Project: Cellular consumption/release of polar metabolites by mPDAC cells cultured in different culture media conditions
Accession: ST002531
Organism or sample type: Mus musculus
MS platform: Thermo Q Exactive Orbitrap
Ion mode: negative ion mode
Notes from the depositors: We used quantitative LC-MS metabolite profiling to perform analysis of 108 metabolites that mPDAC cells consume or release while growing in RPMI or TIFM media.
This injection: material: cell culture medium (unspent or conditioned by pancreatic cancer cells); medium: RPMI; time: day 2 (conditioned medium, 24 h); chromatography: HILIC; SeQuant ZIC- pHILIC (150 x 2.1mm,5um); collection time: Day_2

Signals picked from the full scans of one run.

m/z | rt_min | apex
258.917 | 5.34 | 9.2e4
84.952 | 5.36 | 1.0e5
417.050 | 5.36 | 4.1e4
440.876 | 5.36 | 2.1e4
145.025 | 5.38 | 6.8e4
334.899 | 5.38 | 6.7e4
153.088 | 5.38 | 5.8e4
257.921 | 5.38 | 2.4e4
147.046 | 5.42 | 4.4e4
148.009 | 5.42 | 3.3e4
423.993 | 5.42 | 2.6e4
190.039 | 5.42 | 2.3e4
637.990 | 5.42 | 2.1e4
260.062 | 5.44 | 5.9e4
553.785 | 5.44 | 2.1e4
130.052 | 5.46 | 8.5e4
173.103 | 5.46 | 5.8e4
80.917 | 5.46 | 3.5e4
170.033 | 5.46 | 3.5e4
340.036 | 5.46 | 3.0e4
204.066 | 5.46 | 2.4e4
133.062 | 5.48 | 9.2e4
147.046 | 5.48 | 5.3e4
243.064 | 5.48 | 4.6e4
111.021 | 5.48 | 4.6e4
416.017 | 5.48 | 3.4e4
165.070 | 5.48 | 2.1e4
88.989 | 5.48 | 1.9e4
76.971 | 5.50 | 1.5e5
135.069 | 5.50 | 1.3e5
164.066 | 5.50 | 2.8e4
115.922 | 5.50 | 2.8e4
166.019 | 5.50 | 2.2e4
261.065 | 5.50 | 1.9e4
339.041 | 5.52 | 4.9e4
159.503 | 5.52 | 3.5e4
865.175 | 5.52 | 2.1e4
179.087 | 5.54 | 2.6e4
199.956 | 5.54 | 2.0e4
662.393 | 5.54 | 2.0e4
277.966 | 5.56 | 6.1e4
163.063 | 5.56 | 4.7e4
190.020 | 5.56 | 3.6e4
423.954 | 5.56 | 2.5e4
265.077 | 5.58 | 5.1e4
181.052 | 5.60 | 5.6e4
141.925 | 5.60 | 3.4e4
106.004 | 5.60 | 2.2e4
192.913 | 5.62 | 1.2e5
192.034 | 5.62 | 2.5e4
76.971 | 5.64 | 1.5e5
411.093 | 5.64 | 1.2e5
208.063 | 5.64 | 5.4e4
499.153 | 5.64 | 3.3e4
292.202 | 5.64 | 1.9e4
382.030 | 5.66 | 2.7e4
138.972 | 5.66 | 2.6e4
638.014 | 5.66 | 2.5e4
292.894 | 5.66 | 2.0e4
662.405 | 5.68 | 2.3e4
116.026 | 5.68 | 2.2e4
428.841 | 5.70 | 2.8e4
178.019 | 5.72 | 8.7e4
188.941 | 5.72 | 8.5e4
209.117 | 5.72 | 6.6e4
78.919 | 5.72 | 3.0e4
362.061 | 5.72 | 2.3e4
173.959 | 5.74 | 1.2e5
202.110 | 5.74 | 1.0e5
119.051 | 5.74 | 6.9e4
210.933 | 5.74 | 4.0e4
270.891 | 5.74 | 3.9e4
198.026 | 5.74 | 3.5e4
137.988 | 5.74 | 3.0e4
93.047 | 5.74 | 2.4e4
156.068 | 5.74 | 2.4e4
176.897 | 5.74 | 2.2e4
314.125 | 5.74 | 2.2e4
466.109 | 5.76 | 1.3e5
208.936 | 5.76 | 8.2e4
310.905 | 5.76 | 6.9e4
74.024 | 5.76 | 6.8e4
147.069 | 5.76 | 5.9e4
159.502 | 5.76 | 3.4e4
333.014 | 5.76 | 2.9e4
94.973 | 5.76 | 2.8e4
351.986 | 5.76 | 2.5e4
237.952 | 5.76 | 1.9e4
170.084 | 5.76 | 1.9e4
76.971 | 5.78 | 1.5e5
91.041 | 5.78 | 8.4e4
337.031 | 5.78 | 4.8e4
323.039 | 5.78 | 4.5e4
474.095 | 5.78 | 4.2e4
109.059 | 5.78 | 2.3e4
341.036 | 5.78 | 2.3e4
104.004 | 5.78 | 2.2e4
334.010 | 5.78 | 1.9e4
324.036 | 5.78 | 1.9e4
170.998 | 5.80 | 2.1e5
